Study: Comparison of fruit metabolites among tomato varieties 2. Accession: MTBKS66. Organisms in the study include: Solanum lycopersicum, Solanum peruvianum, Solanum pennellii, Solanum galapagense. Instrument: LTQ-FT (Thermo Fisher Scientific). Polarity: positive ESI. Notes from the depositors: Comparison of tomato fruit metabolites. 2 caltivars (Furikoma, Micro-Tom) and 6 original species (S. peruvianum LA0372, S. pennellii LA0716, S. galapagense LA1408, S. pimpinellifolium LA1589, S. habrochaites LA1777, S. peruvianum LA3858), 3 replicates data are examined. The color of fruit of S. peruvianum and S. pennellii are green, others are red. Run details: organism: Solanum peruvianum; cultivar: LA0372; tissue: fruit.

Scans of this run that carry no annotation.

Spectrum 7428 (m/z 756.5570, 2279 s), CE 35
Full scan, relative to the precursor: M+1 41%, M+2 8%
m/z: 478.4653; 496.4236; 500.3433; 501.4624; 506.3778; 571.3511; 606.0684; 609.3606; 615.5427; 658.9238; 711.3513; 739.2468
I: 39; 72; 100; 12; 10; 7; 20; 39; 54; 4; 25; 30

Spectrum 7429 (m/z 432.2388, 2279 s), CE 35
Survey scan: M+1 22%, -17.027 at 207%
m/z: 364.3161; 391.2378; 398.4066; 414.4957; 415.1826
I: 8; 4; 4; 19; 100

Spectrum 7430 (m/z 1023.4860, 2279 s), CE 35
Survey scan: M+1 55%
m/z: 605.2267; 657.9799; 713.5859; 723.4270; 732.3050; 758.4993; 815.0769; 892.4883; 946.1757; 979.3734
I: 92; 43; 37; 100; 30; 32; 22; 86; 71; 30

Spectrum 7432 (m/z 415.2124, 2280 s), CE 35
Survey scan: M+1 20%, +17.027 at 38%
m/z: 119.0865; 127.0899; 133.1554; 247.0746; 259.1043; 276.9897; 279.1537; 295.1227; 397.2514
I: 100; 9; 17; 13; 7; 14; 7; 26; 5

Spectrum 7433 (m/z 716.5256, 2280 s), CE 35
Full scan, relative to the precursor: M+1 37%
m/z: 575.4017
I: 100

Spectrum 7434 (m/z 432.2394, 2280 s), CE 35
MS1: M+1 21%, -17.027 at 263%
m/z: 415.1185
I: 100

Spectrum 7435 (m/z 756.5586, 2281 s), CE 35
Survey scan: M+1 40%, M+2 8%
m/z: 274.1601; 476.5347; 478.2504; 496.2890; 500.3153; 503.1401; 518.3431; 520.3246; 571.7178; 573.4604; 615.6915; 627.6424; 649.3721; 680.4835; 710.4203; 724.9064
I: 5; 22; 84; 18; 100; 15; 13; 8; 9; 9; 11; 19; 21; 35; 14; 15

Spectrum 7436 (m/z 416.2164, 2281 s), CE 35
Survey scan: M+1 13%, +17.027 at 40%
m/z: 117.0309; 119.0324; 120.0803; 127.1691; 133.1009; 134.1054; 151.1593; 247.0763; 248.0368; 260.0605; 276.9755; 278.1166; 280.2559; 295.1630; 296.1798; 348.0945; 396.3481; 397.3185; 398.2770; 404.3332; 407.3368
I: 7; 100; 69; 9; 19; 16; 5; 12; 7; 7; 13; 16; 11; 24; 35; 4; 13; 4; 6; 8; 11

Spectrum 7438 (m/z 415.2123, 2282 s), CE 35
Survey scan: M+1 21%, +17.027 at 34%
m/z: 119.0925; 127.1348; 133.0706; 151.0446; 247.0684; 259.2341; 277.0885; 279.1863; 295.0330
I: 100; 7; 17; 5; 8; 5; 16; 8; 31

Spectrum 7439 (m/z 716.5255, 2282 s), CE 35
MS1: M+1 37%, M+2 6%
m/z: 575.4098
I: 100

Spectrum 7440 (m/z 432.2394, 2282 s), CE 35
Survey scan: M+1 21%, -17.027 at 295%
m/z: 346.1938; 414.5094; 415.1132
I: 5; 25; 100

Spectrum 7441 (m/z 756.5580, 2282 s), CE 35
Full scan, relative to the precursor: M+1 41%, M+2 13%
m/z: 273.2060; 313.2797; 478.3629; 496.1249; 500.2366; 518.4491; 538.7653; 573.7549; 575.5638; 588.6743; 593.9268; 600.6033; 612.2615; 618.5086; 634.9409; 650.0696; 700.7283; 720.3922; 734.3807; 738.5008; 741.2847
I: 6; 16; 47; 28; 100; 19; 42; 13; 17; 5; 36; 16; 29; 24; 22; 40; 15; 10; 50; 33; 27

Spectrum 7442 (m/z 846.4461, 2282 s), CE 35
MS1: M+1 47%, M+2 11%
m/z: 376.1599; 396.2753; 399.1501; 460.0718; 478.2802; 534.3521; 553.9943; 606.8246; 661.4246; 679.9507; 688.1110; 701.4803; 715.7678; 716.7415; 728.4846; 757.4140; 758.4362; 772.0460; 775.2895; 801.9911; 808.4545; 810.5661; 815.6916; 823.9037; 827.3194; 828.3629; 831.1265; 836.8360
I: 11; 6; 20; 6; 17; 5; 27; 8; 11; 5; 9; 11; 20; 6; 4; 15; 36; 100; 6; 7; 12; 35; 4; 34; 14; 53; 9; 10

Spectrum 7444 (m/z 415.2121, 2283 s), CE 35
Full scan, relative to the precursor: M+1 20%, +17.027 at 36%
m/z: 119.0782; 127.0432; 133.1540; 145.1285; 151.1208; 259.0788; 277.1085; 279.1502; 295.0331; 397.1694
I: 100; 11; 21; 4; 5; 6; 21; 11; 36; 5

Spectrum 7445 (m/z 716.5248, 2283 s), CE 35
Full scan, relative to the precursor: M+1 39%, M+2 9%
m/z: 575.4072
I: 100

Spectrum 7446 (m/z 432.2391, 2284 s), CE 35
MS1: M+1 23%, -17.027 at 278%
m/z: 256.8637; 264.1608; 276.2131; 303.7045; 314.0500; 349.3438; 354.0720; 368.2821; 397.1656; 404.4835; 415.0617
I: 5; 5; 8; 17; 8; 5; 11; 8; 5; 7; 100

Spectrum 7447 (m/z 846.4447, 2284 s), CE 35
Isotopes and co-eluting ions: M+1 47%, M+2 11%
m/z: 337.1763; 395.3689; 418.3599; 419.3312; 478.4601; 497.5911; 584.0929; 588.3273; 589.7100; 601.4977; 634.2153; 635.3751; 648.5967; 666.6729; 680.0179; 688.5807; 690.3679; 701.3619; 715.4737; 716.1289; 728.3890; 736.2069; 749.3732; 772.1622; 800.4155; 806.6450; 810.3387; 813.9186; 823.4702; 824.6435; 827.4648; 828.6545; 829.3206; 830.0839
I: 16; 13; 36; 6; 17; 6; 12; 20; 32; 22; 13; 29; 28; 19; 25; 26; 19; 52; 56; 35; 49; 53; 42; 100; 12; 18; 59; 38; 35; 30; 38; 90; 43; 14

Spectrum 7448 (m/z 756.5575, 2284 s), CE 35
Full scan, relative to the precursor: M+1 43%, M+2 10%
m/z: 478.5317; 496.3594; 500.4064; 573.5115; 597.8491; 600.4131; 606.7020; 615.3254; 638.2751; 694.5847; 710.7782; 711.4464; 734.2328; 738.0178
I: 60; 86; 100; 16; 11; 4; 14; 9; 5; 8; 11; 16; 12; 5

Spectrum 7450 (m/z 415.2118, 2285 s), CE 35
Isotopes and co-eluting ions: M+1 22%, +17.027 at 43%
m/z: 127.0731; 145.1393; 151.1582; 186.9049; 217.0504; 247.0546; 259.1103; 277.0857; 279.1304; 295.1387; 357.6963; 396.3995; 397.2474
I: 24; 10; 13; 5; 6; 25; 16; 41; 25; 100; 4; 19; 14

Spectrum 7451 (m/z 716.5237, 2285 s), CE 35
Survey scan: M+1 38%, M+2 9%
m/z: 575.4488
I: 100

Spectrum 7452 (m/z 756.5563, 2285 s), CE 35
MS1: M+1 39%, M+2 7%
m/z: 307.1396; 431.4885; 478.3454; 496.4147; 500.3673; 501.1233; 615.4977; 715.0927; 728.6311; 738.4100
I: 5; 4; 58; 100; 79; 14; 6; 6; 8; 21

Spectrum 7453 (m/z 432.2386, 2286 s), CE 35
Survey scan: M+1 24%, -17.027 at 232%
m/z: 133.0814; 136.9928; 167.0497; 231.9064; 259.0390; 270.1903; 330.3487; 346.2308; 356.8066; 364.6659; 370.2617; 371.9671; 386.2632; 391.3668; 414.4969; 415.2095
I: 6; 20; 10; 17; 7; 43; 37; 51; 35; 9; 9; 6; 36; 8; 100; 59

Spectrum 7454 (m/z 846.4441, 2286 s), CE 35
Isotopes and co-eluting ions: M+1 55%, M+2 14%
m/z: 378.2823; 439.3323; 478.5566; 498.7083; 503.5330; 510.2731; 568.4244; 590.0822; 606.4164; 645.4023; 653.1088; 679.4265; 688.4291; 706.1076; 715.5950; 728.4931; 736.3838; 751.2425; 758.7397; 771.9647; 779.2691; 792.7527; 802.5200; 810.2772; 810.9923; 814.1146; 815.7899; 823.2740; 826.0038; 828.3025; 830.9352; 837.2864
I: 7; 14; 6; 9; 7; 13; 30; 11; 11; 5; 7; 6; 8; 16; 92; 16; 30; 5; 12; 64; 5; 17; 26; 92; 9; 8; 13; 23; 10; 45; 100; 9

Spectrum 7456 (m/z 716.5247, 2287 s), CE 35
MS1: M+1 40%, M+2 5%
m/z: 575.4347
I: 100

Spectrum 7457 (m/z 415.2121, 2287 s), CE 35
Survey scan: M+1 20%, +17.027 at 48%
m/z: 117.0940; 119.1220; 127.0377; 133.1449; 151.1742; 247.1257; 277.1293; 279.1346; 295.0651; 396.3382; 397.1353; 406.8545
I: 4; 100; 6; 15; 6; 8; 15; 11; 36; 5; 7; 7

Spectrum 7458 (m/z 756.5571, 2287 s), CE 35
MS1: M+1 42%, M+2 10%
m/z: 307.1926; 401.4645; 478.3105; 496.3674; 499.0599; 500.4072; 510.4070; 573.3702; 575.6485; 615.1247; 615.7267; 711.6140; 713.4749; 734.0284; 735.0677; 737.7434
I: 14; 13; 36; 53; 11; 100; 11; 5; 11; 10; 14; 22; 4; 19; 6; 11

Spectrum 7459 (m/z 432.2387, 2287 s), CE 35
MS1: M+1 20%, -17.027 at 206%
m/z: 172.9695; 185.2382; 281.0986; 317.2264; 342.2526; 360.9515; 364.8162; 375.0800; 387.1184; 397.2821; 414.2811; 415.1474; 423.1638
I: 5; 6; 5; 6; 7; 21; 5; 8; 5; 5; 40; 100; 16

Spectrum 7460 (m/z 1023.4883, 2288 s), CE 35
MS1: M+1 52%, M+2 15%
m/z: 607.3784; 609.1522; 696.5645; 700.4717; 725.3667; 861.6204; 873.9352; 890.0759; 891.0662; 991.7463
I: 35; 45; 63; 99; 38; 12; 51; 27; 100; 91

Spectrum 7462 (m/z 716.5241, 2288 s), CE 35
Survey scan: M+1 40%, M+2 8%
m/z: 575.4402
I: 100

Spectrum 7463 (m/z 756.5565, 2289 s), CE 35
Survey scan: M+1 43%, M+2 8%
m/z: 435.1989; 456.3367; 476.1807; 478.3524; 496.5669; 500.4803; 502.4695; 573.6475; 615.4642; 710.2020; 711.0405; 713.6247; 738.2908
I: 67; 55; 5; 56; 39; 100; 8; 10; 36; 7; 11; 11; 23
